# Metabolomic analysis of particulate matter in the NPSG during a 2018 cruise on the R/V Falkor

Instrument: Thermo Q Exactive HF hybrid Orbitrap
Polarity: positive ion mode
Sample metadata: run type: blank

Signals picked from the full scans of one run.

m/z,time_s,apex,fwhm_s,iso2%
60.064,438,4.0e4,8,-
63.064,439,1.8e5,508,-
169.069,439,4.0e4,7,-
143.081,440,8.0e4,18,-
188.092,440,5.6e4,84,-
331.175,440,4.1e4,7,-
167.067,440,3.9e4,9,-
136.022,441,5.0e4,51,-
94.547,442,2.3e5,13,-
177.036,442,1.9e5,15,-
214.144,442,3.8e4,19,-
194.085,443,1.8e5,188,-
172.116,443,9.5e4,196,-
367.094,443,6.4e4,69,-
259.076,443,5.7e4,13,-
392.288,443,4.7e4,14,-
83.086,443,4.6e4,29,-
289.164,443,4.5e4,8,-
111.039,443,4.5e4,7,-
196.133,443,4.3e4,15,-
151.098,443,4.2e4,13,-
313.143,443,4.1e4,25,-
183.113,443,3.9e4,5,-
152.057,444,2.8e5,15,-
216.107,444,1.2e5,12,-
156.051,444,8.4e4,15,-
154.051,444,7.3e4,19,-
176.092,444,4.1e4,22,-
304.212,444,3.7e4,15,-
110.105,444,3.5e4,9,-
166.050,445,4.3e4,10,-
274.129,445,3.9e4,8,-
162.112,446,2.0e5,15,-
154.057,446,1.7e5,14,-
142.086,446,5.0e4,42,-
149.133,446,5.0e4,41,-
418.243,446,4.6e4,44,-
327.180,446,4.5e4,15,-
225.123,446,4.4e4,15,-
299.185,446,4.0e4,13,-
334.222,446,3.8e4,10,-
138.028,447,9.0e4,25,-
218.102,447,5.5e4,93,-
436.254,447,5.2e4,28,-
96.089,447,3.8e4,18,-
88.040,448,5.6e4,53,-
185.154,448,4.5e4,36,-
228.159,448,4.3e4,28,-
165.063,448,4.2e4,32,-
135.067,448,3.6e4,4,-
232.191,449,4.3e4,17,-
161.133,449,3.7e4,6,-
121.966,451,6.7e4,240,-
184.105,451,5.5e4,18,-
105.954,452,4.7e4,28,-
285.144,452,4.5e4,8,-
64.016,452,4.4e4,32,-
213.099,452,2.3e5,291,-
147.984,452,6.1e4,121,-
83.536,452,5.7e4,26,-
167.143,452,4.9e4,28,-
163.033,452,4.7e4,40,-
264.180,452,4.2e4,13,-
73.077,453,2.6e5,5,-
75.056,453,2.2e5,6,-
102.067,453,2.1e5,4,-
126.103,453,1.5e5,4,-
103.087,453,1.3e5,5,-
143.067,453,8.7e4,133,-
114.066,453,8.3e4,6,-
95.049,453,8.1e4,6,-
115.087,453,7.9e4,28,-
100.040,453,7.7e4,25,-
103.051,453,7.3e4,26,-
129.066,453,7.2e4,140,-
105.066,453,6.1e4,98,-
138.100,453,5.4e4,25,-
152.047,453,5.4e4,46,-
127.062,453,5.2e4,27,-
136.087,453,5.1e4,52,-
117.102,453,5.1e4,8,-
216.123,453,4.9e4,26,-
145.086,453,4.1e4,21,-
165.063,454,4.2e4,8,-
189.113,454,3.4e4,8,-
133.101,456,7.1e4,160,-
158.081,456,6.2e4,33,-
172.181,456,5.3e4,47,-
200.092,456,3.8e4,15,-
334.222,457,4.2e4,24,-
237.112,457,4.0e4,8,-
95.049,458,7.3e4,4,-
165.058,459,6.8e4,10,-
272.149,459,5.1e4,37,-
376.196,459,4.3e4,6,-
153.102,459,4.3e4,31,-
172.133,459,4.2e4,11,-
274.128,459,3.8e4,18,-
157.170,460,8.5e4,138,-
123.007,460,5.1e4,28,-
338.217,460,4.9e4,35,-
289.164,460,3.9e4,8,-
244.191,460,3.8e4,9,-
137.132,460,3.5e4,15,-
105.045,461,5.3e4,27,-
126.091,461,4.3e4,45,-
95.049,462,7.5e4,6,-
105.074,462,6.6e4,293,-
221.023,462,6.0e4,79,-
214.108,462,4.8e4,16,-
147.080,462,4.6e4,25,-
286.165,462,4.4e4,8,-
221.117,462,3.7e4,13,-
434.238,462,3.6e4,12,-
165.063,462,5.4e4,11,-
100.040,462,4.6e4,50,-
337.204,462,3.6e4,15,-
262.129,462,3.1e4,8,-
131.118,463,1.9e5,534,-
160.097,463,1.3e5,30,-
275.091,463,5.4e4,107,-
167.093,463,4.9e4,18,-
232.191,463,4.4e4,11,-
159.117,463,3.7e4,12,-
106.065,463,3.4e4,12,-
140.054,464,6.4e4,12,-
154.050,464,3.7e4,9,-
138.066,464,3.3e4,6,-
238.988,465,6.5e4,88,-
290.269,465,4.1e4,7,-
198.113,466,4.7e4,16,-
240.123,466,3.4e4,5,-
94.546,467,2.9e5,17,-
346.186,467,4.2e4,14,-
228.131,467,3.8e4,16,-
192.138,468,4.2e4,18,-
166.050,470,4.8e4,38,-
121.040,470,4.6e4,15,-
147.113,470,4.5e4,30,-
128.082,470,4.3e4,20,-
179.997,470,3.7e4,15,-
225.123,470,3.5e4,12,-
237.987,471,1.6e5,105,-
95.546,471,5.9e4,15,-
376.196,471,4.4e4,9,-
360.201,471,4.2e4,7,-
163.098,471,4.0e4,18,-
336.165,471,3.1e4,13,-
231.983,472,7.0e4,67,-
223.987,472,4.9e4,40,-
136.076,472,4.1e4,20,-
437.997,472,3.9e4,24,-
197.081,472,3.7e4,15,-
132.066,473,4.3e4,15,-
184.097,474,4.6e4,9,-
240.123,474,4.2e4,7,-
199.006,474,4.1e4,21,-
190.956,474,3.3e4,10,-
127.075,475,2.1e5,95,-
148.097,475,8.2e4,55,-
308.990,475,4.7e4,11,-
143.107,475,4.2e4,29,-
106.065,475,4.0e4,10,-
200.092,475,4.0e4,11,-
72.081,476,2.2e5,13,-
96.056,476,5.0e4,16,-
198.008,476,3.7e4,16,-
178.107,477,5.4e4,37,-
198.124,477,4.1e4,14,-
286.165,477,3.7e4,12,-
93.045,477,3.7e4,18,-
165.063,478,5.6e4,5,-
406.243,478,4.8e4,16,-
85.077,478,4.3e4,11,-
120.972,478,3.7e4,9,-
239.985,479,6.8e4,100,-
172.133,479,3.9e4,18,-
167.143,479,3.9e4,15,-
95.049,480,8.4e4,9,-
135.067,480,4.4e4,32,-
251.164,480,4.3e4,25,-
125.130,481,6.6e4,16,-
124.004,481,6.0e4,105,-
396.970,481,5.3e4,51,-
228.232,481,4.7e4,25,-
185.026,481,4.5e4,38,-
436.254,481,4.4e4,12,-
410.238,481,3.9e4,6,-
75.100,481,3.7e4,8,-
271.117,481,3.7e4,7,-
274.128,481,3.3e4,5,-
167.047,482,9.3e4,145,-
108.081,482,4.9e4,89,-
114.956,482,4.9e4,34,-
376.117,482,4.4e4,5,-
310.186,482,4.3e4,6,-
216.005,482,4.3e4,32,-
199.180,482,4.2e4,22,-
294.191,482,4.2e4,19,-
129.066,483,5.5e4,10,-
